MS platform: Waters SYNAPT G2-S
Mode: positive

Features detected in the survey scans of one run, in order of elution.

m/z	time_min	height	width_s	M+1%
123.092	12.70	1.8e3	225	-
245.100	12.70	1.3e3	245	-
109.077	12.70	9.4e2	241	-
787.585	12.70	5.6e2	48	33
147.092	12.70	4.9e2	72	-
135.092	12.70	4.9e2	53	-
457.275	12.70	4.2e2	20	-
163.123	12.70	4.1e2	140	-
149.085	12.70	3.3e2	51	-
166.134	12.70	3.2e2	52	-
132.081	12.70	3.0e2	152	-
126.086	12.70	2.7e2	36	-
299.183	12.70	2.5e2	40	-
262.113	12.70	2.1e2	31	-
230.144	12.78	1.2e3	44	-
110.072	12.78	9.8e2	160	-
187.126	12.78	9.7e2	87	-
290.075	12.78	5.9e2	84	-
325.271	12.78	4.6e2	40	-
426.828	12.78	4.4e2	112	-
190.135	12.78	4.0e2	64	-
588.810	12.78	3.6e2	25	-
141.984	12.78	3.1e2	64	-
231.251	12.78	2.9e2	16	-
183.095	12.78	2.2e2	33	-
401.146	12.78	2.0e2	33	-
297.240	12.84	9.2e2	32	-
199.095	12.84	3.3e2	41	-
789.595	12.84	2.6e2	35	-
137.108	12.90	1.0e3	221	-
779.150	12.90	8.7e2	23	50
333.096	12.90	6.6e2	68	-
302.077	12.90	4.1e2	33	-
803.644	12.90	3.4e2	49	-
150.092	12.90	3.1e2	76	-
188.119	12.90	3.1e2	15	-
207.125	12.90	2.4e2	56	-
758.219	12.97	1.1e3	32	69
304.300	12.97	5.1e2	115	-
255.119	12.97	4.8e2	23	-
